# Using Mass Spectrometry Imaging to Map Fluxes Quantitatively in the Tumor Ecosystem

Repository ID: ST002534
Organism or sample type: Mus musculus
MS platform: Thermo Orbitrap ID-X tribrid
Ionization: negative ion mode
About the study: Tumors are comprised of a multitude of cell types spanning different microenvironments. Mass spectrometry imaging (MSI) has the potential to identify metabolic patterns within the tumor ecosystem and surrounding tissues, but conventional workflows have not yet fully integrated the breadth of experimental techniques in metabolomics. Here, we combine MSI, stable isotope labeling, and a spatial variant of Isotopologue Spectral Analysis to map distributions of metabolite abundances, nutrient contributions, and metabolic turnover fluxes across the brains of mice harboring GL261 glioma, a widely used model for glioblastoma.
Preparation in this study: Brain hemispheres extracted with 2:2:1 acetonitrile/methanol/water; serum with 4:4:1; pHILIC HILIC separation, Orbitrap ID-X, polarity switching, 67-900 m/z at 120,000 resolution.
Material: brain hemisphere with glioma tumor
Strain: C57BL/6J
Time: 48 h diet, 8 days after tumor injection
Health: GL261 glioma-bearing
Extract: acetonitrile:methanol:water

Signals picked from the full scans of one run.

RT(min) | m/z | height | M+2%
7.89 | 409.015 | 3.4e3 | -
7.89 | 179.058 | 2.9e3 | -
7.89 | 265.020 | 2.9e3 | -
7.89 | 143.916 | 2.8e3 | -
7.89 | 162.982 | 2.7e3 | -
7.89 | 114.934 | 2.5e3 | -
7.89 | 93.009 | 2.5e3 | -
7.89 | 330.960 | 2.5e3 | -
7.89 | 224.916 | 2.2e3 | -
7.89 | 294.179 | 2.1e3 | -
7.92 | 172.958 | 3.5e4 | -
7.92 | 241.060 | 1.9e4 | 8
7.92 | 265.043 | 1.2e4 | -
7.92 | 282.112 | 9.5e3 | -
7.92 | 283.115 | 9.2e3 | -
7.92 | 281.109 | 7.9e3 | -
7.92 | 280.105 | 7.4e3 | -
7.92 | 284.119 | 6.8e3 | -
7.92 | 270.812 | 6.4e3 | -
7.92 | 256.237 | 5.9e3 | -
7.92 | 281.004 | 5.4e3 | -
7.92 | 279.102 | 4.9e3 | -
7.92 | 279.036 | 4.9e3 | -
7.92 | 99.020 | 4.6e3 | -
7.92 | 272.883 | 4.6e3 | -
7.92 | 278.099 | 4.4e3 | -
7.92 | 337.000 | 3.8e3 | -
7.92 | 284.268 | 3.6e3 | -
7.92 | 285.122 | 3.4e3 | -
7.92 | 158.944 | 3.3e3 | -
7.92 | 116.072 | 3.2e3 | -
7.92 | 91.040 | 3.1e3 | -
7.92 | 263.042 | 2.9e3 | -
7.92 | 107.934 | 2.8e3 | -
7.92 | 122.907 | 2.8e3 | -
7.92 | 87.003 | 2.8e3 | -
7.92 | 356.999 | 2.5e3 | -
7.92 | 253.217 | 2.2e3 | -
7.92 | 277.095 | 2.1e3 | -
7.92 | 262.033 | 2.0e3 | -
7.95 | 505.989 | 3.9e4 | 13
7.95 | 93.001 | 3.2e4 | -
7.95 | 154.947 | 3.1e4 | -
7.95 | 235.954 | 2.2e4 | -
7.95 | 511.006 | 2.1e4 | -
7.95 | 112.052 | 2.1e4 | -
7.95 | 95.980 | 1.5e4 | -
7.95 | 135.030 | 1.4e4 | -
7.95 | 513.012 | 1.2e4 | -
7.95 | 512.009 | 1.1e4 | -
7.95 | 510.002 | 7.6e3 | -
7.95 | 514.015 | 7.1e3 | -
7.95 | 83.025 | 6.8e3 | -
7.95 | 209.030 | 6.8e3 | -
7.95 | 173.009 | 6.6e3 | -
7.95 | 91.031 | 6.4e3 | -
7.95 | 195.906 | 6.0e3 | -
7.95 | 105.936 | 5.8e3 | -
7.95 | 508.999 | 5.7e3 | -
7.95 | 237.125 | 5.2e3 | -
7.95 | 232.925 | 5.0e3 | -
7.95 | 90.971 | 4.6e3 | -
7.95 | 527.958 | 3.7e3 | -
7.95 | 173.957 | 3.6e3 | -
7.95 | 527.972 | 3.2e3 | -
7.95 | 146.046 | 3.0e3 | -
7.95 | 313.931 | 2.9e3 | -
7.95 | 124.040 | 2.6e3 | -
7.95 | 532.988 | 2.6e3 | -
7.95 | 116.959 | 2.6e3 | -
7.95 | 533.978 | 2.5e3 | -
7.95 | 198.954 | 2.5e3 | -
7.95 | 111.020 | 2.4e3 | -
7.95 | 160.949 | 2.4e3 | -
7.95 | 125.899 | 2.2e3 | -
7.95 | 236.953 | 2.2e3 | -
7.95 | 165.040 | 2.1e3 | -
7.99 | 184.986 | 9.0e3 | -
7.99 | 88.040 | 8.1e3 | -
7.99 | 166.957 | 5.8e3 | -
7.99 | 144.975 | 5.8e3 | -
7.99 | 117.929 | 4.7e3 | -
7.99 | 121.041 | 4.4e3 | -
7.99 | 194.940 | 4.2e3 | -
7.99 | 426.022 | 2.6e3 | -
7.99 | 532.974 | 2.5e3 | -
7.99 | 114.934 | 2.1e3 | -
7.99 | 202.079 | 2.1e3 | -
7.99 | 228.932 | 2.0e3 | -
7.99 | 171.139 | 1.9e3 | -
8.02 | 187.996 | 2.4e4 | -
8.02 | 128.035 | 1.3e4 | -
8.02 | 100.986 | 9.8e3 | -
8.02 | 98.025 | 4.5e3 | -
8.02 | 265.973 | 4.2e3 | -
8.02 | 122.967 | 3.3e3 | -
8.02 | 262.963 | 2.6e3 | -
8.02 | 78.967 | 2.5e3 | -
8.02 | 113.036 | 2.3e3 | -
8.02 | 234.933 | 2.1e3 | -
8.05 | 96.960 | 3.0e4 | -
8.05 | 166.054 | 1.5e4 | -
8.05 | 154.062 | 1.4e4 | -
8.05 | 96.977 | 1.1e4 | -
8.05 | 293.176 | 9.6e3 | -
8.05 | 190.036 | 7.1e3 | -
8.05 | 236.024 | 6.6e3 | -
8.05 | 123.902 | 6.5e3 | -
8.05 | 188.939 | 4.2e3 | -
8.05 | 191.039 | 4.0e3 | -
8.05 | 172.956 | 3.0e3 | -
8.05 | 155.947 | 2.7e3 | -
8.05 | 162.960 | 2.6e3 | -
8.05 | 193.046 | 2.5e3 | -
8.05 | 227.202 | 2.3e3 | -
8.05 | 192.042 | 2.3e3 | -
8.05 | 753.106 | 2.2e3 | -
8.05 | 182.931 | 2.0e3 | -
8.05 | 239.140 | 2.0e3 | -
8.05 | 752.098 | 1.9e3 | -
8.08 | 101.024 | 1.4e4 | -
8.08 | 177.022 | 7.0e3 | -
8.08 | 138.970 | 6.9e3 | -
8.08 | 91.031 | 5.7e3 | -
8.08 | 87.009 | 5.1e3 | -
8.08 | 85.030 | 4.9e3 | -
8.08 | 176.019 | 4.8e3 | -
8.08 | 178.051 | 4.3e3 | -
8.08 | 121.029 | 3.2e3 | -
8.08 | 96.009 | 2.4e3 | -
8.11 | 179.029 | 8.7e3 | -
8.11 | 175.015 | 6.3e3 | -
8.11 | 118.942 | 4.4e3 | -
8.11 | 191.020 | 3.5e3 | -
8.11 | 125.900 | 3.1e3 | -
8.11 | 333.092 | 2.0e3 | -
8.15 | 303.083 | 3.4e4 | 19
8.15 | 312.114 | 3.4e4 | -
8.15 | 311.110 | 3.4e4 | -
8.15 | 308.100 | 2.6e4 | -
8.15 | 313.117 | 2.6e4 | -
8.15 | 310.107 | 2.5e4 | -
8.15 | 262.953 | 2.3e4 | -
8.15 | 314.120 | 1.6e4 | -
8.15 | 309.104 | 1.6e4 | -
8.15 | 307.097 | 1.6e4 | -
8.15 | 306.094 | 1.1e4 | -
8.15 | 285.073 | 9.9e3 | -
8.15 | 294.103 | 9.5e3 | -
8.15 | 96.959 | 9.4e3 | -
8.15 | 293.100 | 9.0e3 | -
8.15 | 292.097 | 8.5e3 | -
8.15 | 290.090 | 7.9e3 | -
8.15 | 189.004 | 7.1e3 | -
8.15 | 295.106 | 6.7e3 | -
8.15 | 291.093 | 6.0e3 | -
8.15 | 289.086 | 5.3e3 | -
8.15 | 209.978 | 5.3e3 | -
8.15 | 296.110 | 5.1e3 | -
8.15 | 173.494 | 5.1e3 | -
8.15 | 206.968 | 4.6e3 | -
8.15 | 93.000 | 4.5e3 | -
8.15 | 288.950 | 4.5e3 | -
8.15 | 288.083 | 4.1e3 | -
8.15 | 174.012 | 4.0e3 | -
8.15 | 148.040 | 3.1e3 | -
8.15 | 110.970 | 2.7e3 | -
8.15 | 151.038 | 2.6e3 | -
8.15 | 497.104 | 2.6e3 | -
8.15 | 155.553 | 2.5e3 | -
8.15 | 340.930 | 2.3e3 | -
8.15 | 133.033 | 2.2e3 | -
8.15 | 153.546 | 2.1e3 | -
8.15 | 171.911 | 2.0e3 | -
8.15 | 330.082 | 2.0e3 | -
8.15 | 499.111 | 1.9e3 | -
8.18 | 184.986 | 3.2e4 | 17
8.18 | 138.971 | 1.9e4 | -
8.18 | 178.026 | 1.7e4 | -
8.18 | 177.023 | 1.7e4 | -
8.18 | 295.067 | 1.7e4 | -
8.18 | 176.019 | 1.3e4 | -
8.18 | 196.939 | 8.4e3 | -
8.18 | 618.167 | 6.6e3 | -
8.18 | 621.177 | 5.2e3 | -
8.18 | 229.952 | 5.2e3 | -
8.18 | 187.993 | 4.6e3 | -
8.18 | 89.991 | 4.6e3 | -
8.18 | 93.019 | 4.6e3 | -
8.18 | 121.029 | 3.4e3 | -
8.18 | 226.942 | 3.2e3 | -
8.18 | 263.953 | 3.1e3 | -
8.18 | 129.019 | 2.9e3 | -
8.18 | 210.972 | 2.7e3 | -
8.18 | 91.050 | 2.7e3 | -
8.18 | 265.057 | 2.6e3 | -
8.18 | 249.062 | 2.4e3 | -
8.18 | 186.965 | 2.2e3 | -
8.18 | 134.036 | 2.1e3 | -
8.21 | 99.926 | 1.6e4 | -
8.21 | 277.991 | 8.9e3 | -
8.21 | 91.031 | 5.4e3 | -
8.21 | 617.164 | 5.4e3 | -
8.21 | 619.172 | 5.2e3 | -
8.21 | 274.981 | 5.2e3 | -
8.21 | 620.174 | 5.0e3 | -
8.21 | 616.162 | 5.0e3 | -
8.21 | 178.051 | 4.9e3 | -
8.21 | 256.906 | 3.0e3 | -
8.21 | 615.158 | 3.0e3 | -
8.21 | 121.041 | 2.8e3 | -
8.21 | 309.082 | 2.4e3 | -
8.21 | 271.058 | 2.3e3 | -
8.21 | 623.183 | 2.1e3 | -
8.21 | 308.581 | 2.1e3 | -
8.21 | 94.001 | 2.1e3 | -
8.21 | 100.926 | 2.1e3 | -
8.21 | 330.911 | 2.0e3 | -
8.21 | 212.912 | 1.9e3 | -
8.21 | 294.915 | 1.9e3 | -
8.24 | 79.957 | 2.1e4 | -
8.24 | 282.953 | 1.4e4 | -
8.24 | 94.990 | 8.9e3 | -
8.24 | 392.877 | 8.2e3 | -
8.24 | 270.926 | 6.8e3 | -
8.24 | 174.938 | 6.2e3 | -
8.24 | 401.051 | 5.5e3 | -
8.24 | 252.934 | 5.2e3 | -
8.24 | 409.078 | 4.9e3 | -
8.24 | 408.075 | 4.5e3 | -
8.24 | 406.067 | 4.2e3 | -
8.24 | 252.915 | 4.2e3 | -
8.24 | 410.081 | 4.2e3 | -
8.24 | 363.960 | 3.9e3 | -
8.24 | 411.085 | 3.7e3 | -
8.24 | 312.901 | 3.5e3 | -
8.24 | 294.906 | 3.3e3 | -
8.24 | 138.935 | 3.3e3 | -
8.24 | 414.859 | 2.7e3 | -
8.24 | 360.950 | 2.5e3 | -
8.24 | 394.885 | 2.2e3 | -
8.24 | 272.934 | 2.2e3 | -
8.24 | 404.061 | 2.1e3 | -
8.27 | 285.963 | 2.4e4 | -
8.27 | 103.039 | 1.9e4 | -
8.27 | 176.961 | 1.1e4 | -
8.27 | 194.937 | 4.7e3 | -
8.27 | 387.036 | 3.5e3 | -
8.31 | 196.923 | 3.3e4 | -
8.31 | 97.960 | 7.2e3 | -
8.31 | 196.932 | 5.4e3 | -
8.31 | 195.927 | 4.7e3 | -
8.31 | 314.881 | 4.1e3 | -
8.31 | 372.890 | 3.9e3 | -
8.31 | 470.871 | 2.3e3 | -
8.34 | 526.884 | 3.0e4 | -
8.34 | 448.890 | 6.4e3 | -
8.34 | 350.909 | 6.1e3 | -
8.34 | 79.957 | 5.0e3 | -
8.34 | 194.922 | 3.3e3 | -
8.37 | 191.019 | 1.3e4 | -
8.37 | 86.974 | 7.2e3 | -
8.37 | 173.495 | 6.0e3 | -
8.37 | 106.965 | 4.1e3 | -
8.37 | 548.850 | 2.0e3 | -
8.40 | 267.953 | 2.7e4 | -
8.40 | 169.985 | 1.4e4 | -
8.40 | 264.943 | 1.2e4 | -
8.40 | 176.926 | 7.9e3 | -
8.40 | 166.975 | 6.3e3 | -
8.40 | 702.852 | 5.4e3 | -
8.40 | 75.962 | 4.0e3 | -
8.40 | 724.823 | 3.3e3 | -
8.40 | 374.879 | 2.2e3 | -
8.40 | 760.907 | 2.2e3 | -
8.40 | 637.833 | 2.2e3 | -
8.43 | 92.034 | 3.8e4 | -
8.43 | 191.020 | 3.0e4 | -
8.43 | 94.990 | 2.7e4 | -
8.43 | 214.937 | 2.7e4 | 13
8.43 | 138.935 | 1.1e4 | -
8.43 | 345.950 | 9.8e3 | -
8.43 | 342.940 | 6.9e3 | -
8.43 | 726.799 | 6.5e3 | -
8.43 | 702.841 | 3.8e3 | -
8.43 | 352.924 | 3.4e3 | -
8.43 | 116.072 | 2.1e3 | -
8.43 | 254.923 | 1.9e3 | -
8.46 | 726.786 | 3.4e3 | -
8.46 | 158.925 | 2.0e3 | -
8.50 | 350.914 | 2.0e4 | -
8.50 | 192.022 | 1.5e4 | -
8.50 | 116.025 | 4.0e3 | -
8.50 | 626.842 | 2.3e3 | -
8.53 | 195.031 | 1.6e4 | -
8.53 | 96.970 | 1.2e4 | -
8.53 | 194.028 | 1.1e4 | -
8.53 | 138.936 | 9.9e3 | -
8.53 | 114.019 | 7.8e3 | -
8.53 | 548.861 | 5.1e3 | -
8.53 | 195.028 | 4.2e3 | -
8.53 | 194.025 | 3.2e3 | -
8.53 | 112.012 | 3.0e3 | -
8.53 | 449.043 | 3.0e3 | -
8.56 | 442.019 | 1.4e4 | -
8.56 | 113.015 | 9.5e3 | -
8.56 | 372.904 | 7.5e3 | -
8.56 | 447.036 | 7.2e3 | -
8.56 | 87.009 | 4.3e3 | -
8.56 | 448.040 | 3.8e3 | -
8.56 | 449.038 | 2.0e3 | -
8.59 | 196.939 | 3.2e4 | -
8.59 | 114.019 | 1.4e4 | -
8.59 | 115.022 | 1.4e4 | -
8.59 | 116.025 | 1.2e4 | -
8.59 | 193.023 | 3.8e3 | -
8.59 | 90.019 | 3.0e3 | -
8.59 | 74.025 | 2.7e3 | -
8.59 | 148.040 | 2.2e3 | -
8.62 | 103.039 | 2.6e4 | -
8.62 | 191.017 | 9.1e3 | -
8.62 | 550.833 | 6.6e3 | -
8.62 | 111.009 | 5.3e3 | -
8.62 | 91.031 | 4.4e3 | -
8.62 | 112.012 | 4.2e3 | -
8.62 | 89.016 | 3.6e3 | -
8.62 | 724.835 | 3.0e3 | -
8.62 | 196.926 | 2.9e3 | -
8.62 | 174.948 | 2.2e3 | -
8.65 | 207.015 | 3.7e4 | -
8.65 | 95.980 | 7.5e3 | -
8.65 | 87.009 | 4.9e3 | -
8.65 | 75.962 | 3.9e3 | -
8.65 | 175.025 | 3.9e3 | -
8.65 | 93.019 | 3.4e3 | -
8.69 | 88.988 | 5.3e3 | -
8.69 | 117.929 | 2.7e3 | -
8.69 | 130.087 | 2.6e3 | -
8.69 | 93.009 | 2.0e3 | -
8.72 | 234.920 | 2.6e3 | -
8.72 | 608.885 | 2.0e3 | -
8.75 | 133.014 | 1.6e4 | -
8.75 | 91.040 | 2.2e3 | -
8.78 | 94.990 | 1.5e4 | -
8.78 | 161.009 | 8.1e3 | -
8.78 | 205.036 | 5.1e3 | -
8.78 | 374.866 | 3.9e3 | -
8.78 | 256.872 | 3.8e3 | -
8.78 | 91.021 | 3.7e3 | -
8.78 | 134.047 | 3.6e3 | -
8.78 | 118.918 | 2.5e3 | -
8.78 | 77.970 | 2.0e3 | -
8.81 | 133.014 | 3.7e4 | -
8.81 | 345.009 | 3.6e4 | -
8.81 | 93.001 | 2.6e4 | -
8.81 | 338.989 | 1.8e4 | 18
8.81 | 341.999 | 1.6e4 | -
8.81 | 117.019 | 1.2e4 | -
8.81 | 158.950 | 7.3e3 | -
8.81 | 344.006 | 5.8e3 | -
8.81 | 352.925 | 4.7e3 | -
8.81 | 160.893 | 2.8e3 | -
8.81 | 570.850 | 2.5e3 | -
8.81 | 74.025 | 2.5e3 | -
8.81 | 517.965 | 2.3e3 | -
8.81 | 189.004 | 2.0e3 | -
8.85 | 103.039 | 3.4e4 | -
8.85 | 350.914 | 2.0e4 | -
8.85 | 251.041 | 7.5e3 | -
8.85 | 83.025 | 5.5e3 | -
8.85 | 105.936 | 4.7e3 | -
8.85 | 93.000 | 4.3e3 | -
8.85 | 177.001 | 3.9e3 | -
8.85 | 572.814 | 3.7e3 | -
8.85 | 234.920 | 3.6e3 | -
8.85 | 91.031 | 3.5e3 | -
8.85 | 172.001 | 3.3e3 | -
8.85 | 121.029 | 2.8e3 | -
8.85 | 514.954 | 2.8e3 | -
8.85 | 608.884 | 2.4e3 | -
8.85 | 164.895 | 2.0e3 | -
8.88 | 92.022 | 5.6e3 | -
8.88 | 123.902 | 4.9e3 | -
8.88 | 162.893 | 4.2e3 | -
8.88 | 207.051 | 4.0e3 | -
8.88 | 550.827 | 4.0e3 | -
8.88 | 159.894 | 2.4e3 | -
8.88 | 156.895 | 2.2e3 | -
8.88 | 161.894 | 1.9e3 | -
8.91 | 173.496 | 4.9e3 | -
8.91 | 80.965 | 2.6e3 | -
8.91 | 172.958 | 2.2e3 | -
8.94 | 175.960 | 9.2e3 | -
8.94 | 100.986 | 4.6e3 | -
8.94 | 75.962 | 4.0e3 | -
8.94 | 93.009 | 2.2e3 | -
8.97 | 471.098 | 1.1e4 | -
8.97 | 469.091 | 1.0e4 | -
8.97 | 235.045 | 9.8e3 | -
8.97 | 470.093 | 9.4e3 | -
